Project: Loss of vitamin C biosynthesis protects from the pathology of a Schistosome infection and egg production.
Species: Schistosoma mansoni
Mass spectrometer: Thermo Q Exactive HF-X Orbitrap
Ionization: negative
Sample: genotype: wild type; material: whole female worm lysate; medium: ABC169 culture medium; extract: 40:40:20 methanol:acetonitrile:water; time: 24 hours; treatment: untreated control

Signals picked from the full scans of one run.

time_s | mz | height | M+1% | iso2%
66 | 312.172 | 4.3e7 | 5 | -
66 | 269.249 | 2.6e7 | 22 | -
66 | 239.060 | 1.5e7 | - | -
66 | 223.028 | 1.5e7 | - | -
66 | 325.311 | 1.1e7 | 23 | -
66 | 282.252 | 1.0e7 | - | -
66 | 351.221 | 7.8e6 | 23 | -
66 | 323.296 | 7.3e6 | - | -
66 | 249.153 | 7.2e6 | - | -
66 | 465.304 | 6.3e6 | 33 | -
66 | 331.264 | 6.0e6 | - | -
66 | 299.149 | 6.0e6 | - | -
66 | 337.205 | 4.3e6 | - | -
66 | 367.358 | 4.1e6 | - | -
66 | 329.249 | 4.0e6 | - | -
66 | 70.817 | 3.8e6 | - | -
66 | 341.306 | 3.6e6 | - | -
66 | 567.535 | 3.3e6 | - | -
68 | 255.233 | 4.4e9 | 17 | 1
68 | 283.264 | 1.4e9 | - | -
68 | 241.217 | 9.4e7 | 14 | -
68 | 239.202 | 3.5e7 | 16 | -
68 | 297.244 | 3.0e7 | 19 | -
68 | 511.473 | 2.7e7 | 33 | -
68 | 285.271 | 2.3e7 | - | -
68 | 195.139 | 1.7e7 | 11 | -
68 | 206.163 | 1.6e7 | - | -
68 | 303.233 | 1.5e7 | 20 | -
68 | 539.504 | 1.4e7 | 28 | -
68 | 167.144 | 1.3e7 | - | -
68 | 311.296 | 1.3e7 | - | -
68 | 327.180 | 1.2e7 | - | -
68 | 253.218 | 1.2e7 | 22 | 33
68 | 212.137 | 1.1e7 | - | -
68 | 236.096 | 8.0e6 | - | -
68 | 297.280 | 7.9e6 | - | -
68 | 154.063 | 7.5e6 | - | -
68 | 277.145 | 7.2e6 | 23 | -
68 | 183.013 | 5.5e6 | - | -
68 | 305.249 | 5.4e6 | - | -
68 | 291.200 | 4.6e6 | - | -
68 | 327.191 | 4.5e6 | - | -
68 | 325.275 | 4.2e6 | - | -
68 | 317.250 | 3.6e6 | - | -
68 | 504.177 | 3.5e6 | - | -
69 | 227.202 | 1.5e8 | 12 | -
69 | 269.212 | 4.6e7 | 17 | -
69 | 239.129 | 1.7e7 | 22 | -
69 | 225.186 | 1.2e7 | 18 | -
69 | 447.134 | 1.0e7 | 21 | -
69 | 249.150 | 9.3e6 | 25 | -
69 | 279.233 | 7.5e6 | 31 | -
69 | 225.383 | 5.9e6 | - | -
69 | 295.228 | 5.0e6 | - | -
69 | 229.181 | 4.6e6 | - | -
69 | 319.228 | 4.2e6 | - | -
69 | 310.283 | 4.1e6 | - | -
70 | 233.155 | 1.2e7 | 17 | -
70 | 255.221 | 5.8e6 | - | -
70 | 255.211 | 4.7e6 | - | -
71 | 293.176 | 7.8e7 | 20 | -
71 | 213.186 | 4.1e7 | 12 | -
71 | 236.105 | 3.2e7 | - | -
71 | 255.307 | 2.5e7 | - | -
71 | 283.351 | 7.0e6 | - | -
71 | 223.134 | 4.3e6 | - | -
72 | 199.170 | 1.9e8 | 11 | -
72 | 197.155 | 4.3e7 | 18 | -
72 | 885.550 | 2.4e7 | 41 | 16
72 | 165.041 | 2.2e7 | - | -
72 | 299.259 | 2.2e7 | 23 | -
72 | 221.155 | 1.5e7 | 16 | -
72 | 255.197 | 1.3e7 | 14 | -
72 | 207.139 | 1.2e7 | - | -
72 | 220.147 | 1.1e7 | - | -
72 | 283.192 | 8.6e6 | - | -
72 | 269.139 | 8.6e6 | - | -
72 | 257.212 | 7.8e6 | - | -
72 | 99.009 | 6.1e6 | - | -
72 | 255.245 | 6.0e6 | - | -
72 | 313.239 | 5.8e6 | 25 | -
72 | 286.130 | 5.2e6 | - | -
72 | 379.133 | 4.9e6 | - | -
72 | 225.386 | 4.3e6 | - | -
72 | 256.162 | 4.3e6 | - | -
72 | 311.223 | 4.0e6 | - | -
72 | 297.148 | 3.3e6 | - | -
72 | 421.155 | 3.2e6 | - | -
72 | 183.013 | 3.2e6 | - | -
73 | 185.155 | 6.6e7 | 9 | -
73 | 271.228 | 4.5e7 | 18 | -
73 | 183.139 | 1.7e7 | 19 | -
73 | 225.150 | 1.1e7 | 17 | -
73 | 241.181 | 8.7e6 | - | -
73 | 211.170 | 7.0e6 | - | -
73 | 857.519 | 5.5e6 | 43 | -
73 | 201.150 | 4.9e6 | - | -
73 | 225.062 | 4.4e6 | - | -
73 | 810.529 | 4.3e6 | - | -
73 | 255.258 | 4.2e6 | - | -
